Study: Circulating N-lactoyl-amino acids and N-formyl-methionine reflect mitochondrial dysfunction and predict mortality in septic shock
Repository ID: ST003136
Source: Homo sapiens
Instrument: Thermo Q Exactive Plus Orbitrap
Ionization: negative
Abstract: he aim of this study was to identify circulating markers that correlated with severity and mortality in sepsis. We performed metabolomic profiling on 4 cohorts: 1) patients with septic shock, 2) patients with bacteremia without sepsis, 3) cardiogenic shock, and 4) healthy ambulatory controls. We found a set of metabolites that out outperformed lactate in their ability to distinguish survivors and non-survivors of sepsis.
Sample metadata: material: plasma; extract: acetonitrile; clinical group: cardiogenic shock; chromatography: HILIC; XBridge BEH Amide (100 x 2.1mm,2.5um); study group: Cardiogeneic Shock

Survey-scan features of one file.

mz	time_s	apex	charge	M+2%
935.195	400	1.8e5	-	-
86.025	400	1.7e5	-	-
112.986	400	1.0e5	-	-
143.083	401	8.1e5	-	-
145.540	401	6.1e5	-	-
347.004	401	2.5e5	-	-
203.068	401	2.2e5	-	-
87.032	401	1.7e5	-	-
215.010	401	1.7e5	-	-
100.041	401	1.5e5	-	-
101.048	401	1.3e5	-	-
116.035	401	1.1e5	-	-
233.078	403	8.1e5	1	-
215.068	403	7.6e5	-	-
159.114	403	6.5e5	-	-
203.104	403	6.4e5	-	-
681.050	403	5.9e5	1	-
157.098	403	5.6e5	-	-
989.105	403	5.5e5	1	-
292.101	403	4.8e5	-	-
77.298	403	4.5e5	-	-
244.001	403	4.5e5	-	-
114.056	403	4.3e5	-	-
496.045	403	4.0e5	-	-
166.510	403	3.9e5	-	-
366.986	403	3.9e5	-	-
82.259	403	3.9e5	-	-
86.025	403	3.8e5	-	-
663.062	403	3.7e5	-	-
168.007	403	3.7e5	-	-
284.033	403	3.3e5	-	-
73.232	403	2.8e5	-	-
337.021	403	2.6e5	-	-
173.057	403	2.0e5	-	-
73.023	403	1.9e5	-	-
229.084	403	1.9e5	-	-
111.020	403	1.7e5	-	-
201.088	403	1.5e5	-	-
171.078	403	1.5e5	-	-
269.009	403	1.5e5	-	-
160.025	403	1.4e5	-	-
563.117	403	1.2e5	-	-
505.041	404	5.2e5	-	-
311.019	404	5.2e5	-	-
369.061	404	4.2e5	-	-
697.017	404	3.9e5	-	-
625.115	404	3.4e5	-	-
169.977	404	3.3e5	-	-
292.255	404	3.2e5	-	-
174.041	404	2.7e5	-	-
145.098	404	2.2e5	-	-
670.059	404	2.0e5	-	-
189.088	404	2.0e5	-	-
116.072	404	1.9e5	-	-
505.542	404	1.6e5	-	-
102.020	404	1.6e5	-	-
227.087	404	1.5e5	-	-
183.992	404	1.3e5	-	-
92.035	405	7.9e5	-	-
328.834	405	5.1e5	-	-
164.080	405	3.2e5	-	-
426.998	405	2.2e5	-	-
291.920	405	2.2e5	-	-
291.125	405	2.1e5	-	-
100.004	405	9.6e4	-	-
83.025	407	7.1e5	-	-
143.108	407	1.2e5	-	-
146.025	407	1.0e5	-	-
143.071	407	8.6e4	-	-
205.036	408	4.6e5	-	-
391.009	408	3.1e5	-	-
209.031	408	2.0e5	-	-
703.033	408	1.4e5	-	-
403.100	408	1.1e5	-	-
143.021	408	8.9e4	-	-
237.008	408	8.6e4	-	-
150.056	408	6.5e4	-	-
149.009	408	6.3e4	-	-
957.177	408	5.4e4	-	-
199.171	408	5.2e4	-	-
138.020	408	4.1e4	-	-
307.079	409	6.7e5	1	-
433.015	409	3.1e5	-	-
191.010	409	1.8e5	-	-
665.085	409	1.6e5	1	-
191.106	409	1.3e5	-	-
272.072	409	1.2e5	-	-
725.017	409	6.9e4	-	-
219.015	409	6.2e4	-	-
235.046	409	5.6e4	-	-
367.028	409	3.3e4	-	-
87.009	411	3.6e5	-	-
124.002	411	2.6e5	-	-
71.014	411	1.2e5	-	-
305.064	411	9.9e4	-	-
157.124	411	9.9e4	-	-
687.068	411	7.5e4	-	-
448.990	411	7.3e4	-	-
223.083	411	6.4e4	-	-
649.121	411	6.3e4	-	-
141.011	411	5.8e4	-	-
175.025	411	5.5e4	-	-
171.139	411	4.7e4	-	-
449.153	412	5.1e5	1	-
335.048	412	4.9e5	1	-
97.041	412	3.6e5	-	-
294.994	412	2.7e5	-	-
627.139	412	1.1e5	-	-
515.018	412	7.8e4	-	-
90.019	412	7.5e4	-	-
224.073	412	7.3e4	-	-
293.998	412	6.1e4	-	-
154.999	412	5.6e4	-	-
130.051	412	3.8e4	-	-
372.971	412	3.4e4	-	-
85.030	413	2.9e5	-	-
100.986	413	2.4e5	-	-
116.929	413	1.7e5	-	-
401.070	413	1.3e5	1	-
74.025	413	1.0e5	-	-
407.090	413	7.9e4	-	-
141.023	413	6.0e4	-	-
261.073	413	5.9e4	-	-
709.051	413	5.7e4	-	-
219.051	413	4.6e4	-	-
158.994	413	4.6e4	-	-
541.024	413	3.3e4	-	-
83.025	414	5.7e5	-	-
147.030	414	3.1e5	-	-
190.932	414	1.3e5	-	-
105.038	414	1.3e5	-	-
351.022	414	9.4e4	-	-
134.018	414	7.5e4	-	-
392.132	414	5.6e4	-	-
343.973	414	4.9e4	-	-
335.036	414	4.2e4	-	-
140.962	414	3.9e4	-	-
255.060	414	3.6e4	-	-
248.024	414	3.4e4	-	-
156.991	415	6.6e5	-	-
165.019	415	2.1e5	-	-
117.016	415	9.3e4	-	-
335.158	415	7.7e4	-	-
118.942	415	7.4e4	-	-
280.043	415	3.8e4	-	-
236.024	415	3.7e4	-	-
96.960	417	7.2e5	-	-
342.000	417	4.3e5	-	-
357.030	417	2.7e5	1	-
122.025	417	1.2e5	-	-
373.004	417	8.0e4	-	-
141.013	417	4.9e4	-	-
731.032	417	3.7e4	-	-
473.008	417	3.7e4	-	-
120.057	417	3.5e4	-	-
247.058	417	3.5e4	-	-
296.038	418	3.3e5	1	-
115.004	418	1.6e5	-	-
293.136	418	1.6e5	1	-
299.156	418	9.8e4	-	-
145.014	418	7.9e4	-	-
163.025	418	7.3e4	-	-
503.162	418	4.0e4	-	-
177.041	418	3.7e4	-	-
152.047	418	3.4e4	-	-
439.033	419	1.1e5	-	-
112.041	419	7.9e4	-	-
141.012	419	5.6e4	-	-
521.036	419	4.5e4	-	-
136.040	419	3.7e4	-	-
213.002	419	3.4e4	-	-
253.033	420	1.1e5	-	-
200.945	420	6.5e4	-	-
455.008	420	6.0e4	-	-
99.009	420	5.7e4	-	-
82.954	420	5.2e4	-	-
149.046	420	4.0e4	-	-
537.010	420	3.6e4	-	-
171.066	422	4.2e4	-	-
307.152	423	2.2e5	1	-
120.013	424	4.4e5	-	-
313.172	424	1.3e5	-	-
122.976	424	1.2e5	-	-
143.916	424	1.0e5	-	-
103.004	424	7.2e4	-	-
74.007	424	5.3e4	-	-
148.041	424	5.2e4	-	-
147.042	424	3.8e4	-	-
260.999	426	3.6e5	1	-
151.985	426	1.1e5	-	-
343.003	426	8.9e4	-	-
300.992	426	8.9e4	-	-
320.063	426	6.1e4	-	-
425.005	426	3.7e4	-	-
276.973	426	3.6e4	-	-
195.051	427	5.2e5	1	-
165.041	427	2.4e5	-	-
119.976	427	1.8e5	-	-
240.016	427	5.1e4	-	-
382.995	427	4.0e4	-	-
91.030	431	1.8e5	-	-
126.905	431	4.9e4	-	-
155.066	431	4.2e4	-	-
167.021	432	5.5e5	-	-
135.030	432	4.8e5	-	-
202.120	432	6.2e4	-	-
230.013	432	4.2e4	-	-
168.078	435	5.9e4	-	-
154.062	436	6.0e5	-	-
107.046	437	9.6e4	-	-
167.021	439	6.2e5	-	-
426.962	439	4.1e4	-	-
286.974	441	9.5e4	-	-
139.026	441	7.2e4	-	-
167.021	443	6.4e5	-	-
181.010	443	5.4e5	-	-
204.971	443	1.6e5	-	-
305.024	443	1.1e5	-	-
116.973	443	7.2e4	-	-
215.033	443	5.6e4	-	-
102.064	443	5.1e4	-	-
112.015	443	3.8e4	-	-
384.951	443	3.3e4	-	-
246.982	444	2.9e5	1	-
220.945	444	9.4e4	-	-
345.016	444	9.3e4	-	-
104.036	444	5.8e4	-	-
387.027	444	4.4e4	-	-
182.032	445	5.3e5	-	-
410.988	445	6.8e4	-	-
144.976	445	4.4e4	-	-
302.948	447	5.7e4	-	-
196.984	447	5.1e4	-	-
100.986	448	2.5e5	-	-
221.053	448	3.4e4	-	-
274.141	449	3.8e4	-	-
360.990	449	3.7e4	-	-
155.002	451	8.0e5	-	-
101.061	451	8.0e5	-	-
263.013	451	1.5e5	-	-
142.996	452	7.1e4	-	-
114.980	452	6.1e4	-	-
141.013	453	3.5e4	-	-
96.970	454	7.7e5	-	-
201.136	454	2.8e5	1	-
223.020	456	1.6e5	-	-
283.139	456	3.8e4	-	-
352.946	456	3.5e4	-	-
270.943	460	3.9e4	-	-
380.936	461	4.6e4	-	-
183.016	462	1.1e5	-	-
344.959	462	6.3e4	-	-
328.985	464	1.3e5	-	-
368.977	464	5.2e4	-	-
200.955	464	3.6e4	-	-
262.956	465	1.1e5	-	-
182.989	465	5.3e4	-	-
200.987	469	5.5e4	-	-
364.961	470	8.5e4	-	-
298.932	472	6.7e4	-	-
165.006	473	5.0e4	-	-
143.992	473	3.4e4	-	-
282.958	474	1.6e5	-	-
446.965	476	3.8e4	-	-
131.083	477	1.5e5	-	-
112.015	477	4.0e4	-	-
187.120	480	1.3e5	-	-
419.114	482	5.9e4	-	-
255.108	483	7.1e5	1	-
195.087	483	2.4e5	1	-
277.090	483	1.5e5	-	-
114.020	483	1.5e5	-	-
337.111	483	1.4e5	-	-
213.086	483	1.4e5	-	-
359.093	483	5.5e4	-	-
216.060	483	3.4e4	-	-
311.147	483	3.3e4	-	-
305.048	485	1.9e5	1	-
293.064	485	1.7e5	-	-
369.198	485	1.6e5	1	-
271.082	485	1.1e5	-	-
327.177	485	7.4e4	-	-
375.067	485	7.2e4	-	-
156.078	485	6.9e4	-	-
174.102	485	6.3e4	-	-
171.075	485	6.1e4	-	-
258.082	485	5.4e4	-	-
451.202	485	4.7e4	-	-
347.217	486	5.7e4	-	-
216.136	486	5.2e4	-	-
178.060	486	4.5e4	-	-
193.036	486	4.3e4	-	-
145.091	487	5.2e4	-	-
145.040	487	4.1e4	-	-
126.031	487	4.1e4	-	-
136.033	488	5.9e5	-	-
83.025	488	5.6e5	-	-
146.966	488	1.2e5	-	-
189.125	488	6.0e4	-	-
231.063	488	3.9e4	-	-
333.079	488	3.5e4	-	-
115.921	488	3.4e4	-	-
101.061	490	8.0e5	-	-
341.192	490	1.6e5	1	-
325.162	490	1.1e5	1	-
313.090	490	9.3e4	-	-
155.046	490	6.9e4	-	-
118.051	490	6.8e4	-	-
115.015	490	6.0e4	-	-
331.100	490	4.6e4	-	-
423.195	490	4.1e4	-	-
201.027	490	3.8e4	-	-
361.111	490	3.6e4	-	-
197.093	490	3.4e4	-	-
319.064	491	7.0e5	1	-
313.186	491	1.9e5	1	-
230.076	491	9.7e4	-	-
267.094	491	8.9e4	-	-
299.170	491	7.9e4	-	-
331.182	491	6.1e4	-	-
243.075	491	3.9e4	-	-
132.080	491	3.5e4	-	-
131.077	491	3.4e4	-	-
185.091	492	2.0e5	-	-
265.057	492	1.3e5	-	-
131.035	492	8.8e4	-	-
247.167	492	7.7e4	-	-
229.081	492	4.8e4	-	-
203.057	492	3.8e4	-	-
145.041	494	5.6e4	-	-
309.105	494	4.6e4	-	-
112.015	494	4.3e4	-	-
321.060	494	4.0e4	-	-
227.102	496	2.7e5	1	-
347.061	496	5.2e4	-	-
128.035	497	9.0e4	-	-
173.130	514	9.1e4	-	-
193.024	537	1.4e5	-	-
191.011	537	7.2e4	-	-
191.107	538	5.0e4	-	-
205.036	541	6.7e4	-	-
461.965	542	6.3e4	-	-
190.934	542	4.5e4	-	-
300.005	542	3.8e4	-	-
710.980	542	3.6e4	1	-
342.000	545	6.4e5	-	-
425.999	545	1.6e5	1	-
463.954	545	1.0e5	-	-
294.994	545	7.9e4	-	-
485.936	545	4.9e4	-	-
543.968	545	3.4e4	-	-
111.009	546	7.0e5	-	-
508.001	546	7.7e4	-	-
465.991	548	4.9e4	-	-
343.979	549	6.3e4	-	-
273.891	549	5.4e4	-	-
191.029	551	6.7e4	-	-
191.027	553	5.7e4	-	-
343.004	554	6.4e4	-	-
112.012	554	4.2e4	-	-
191.012	555	7.3e4	-	-
190.932	555	4.5e4	-	-
190.036	557	1.9e5	-	-
200.987	557	1.3e5	-	-
191.013	557	7.2e4	-	-
209.030	561	5.3e4	-	-
118.952	568	3.8e4	-	-
78.959	576	4.3e5	-	-
200.955	576	3.7e4	-	-
191.029	579	4.0e4	-	-
191.108	587	3.3e4	-	-
278.001	593	4.6e4	-	-
178.973	603	4.1e5	-	-
260.976	605	1.6e5	-	-
344.004	610	4.1e4	-	-
191.011	613	3.3e4	-	-
118.918	618	3.7e4	-	-
345.016	629	5.4e4	-	-
91.031	630	1.5e5	-	-
122.025	640	8.9e4	-	-
247.990	651	6.0e4	-	-
91.030	653	1.5e5	-	-
298.932	670	8.3e4	-	-
122.025	670	8.3e4	-	-
282.958	671	1.5e5	-	-
364.961	671	7.2e4	-	-
194.947	671	6.2e4	-	-
305.024	675	1.0e5	1	-
191.011	678	3.5e4	-	-
278.932	682	4.2e4	-	-
178.973	683	4.3e5	-	-
256.951	683	4.2e4	-	-
216.929	691	7.9e4	-	-
387.027	691	4.0e4	-	-
78.959	695	3.9e5	-	-
380.935	695	4.4e4	-	-
191.011	699	3.7e4	-	-
246.951	706	4.0e4	-	-
174.947	707	2.7e5	-	-
191.012	710	4.3e4	-	-
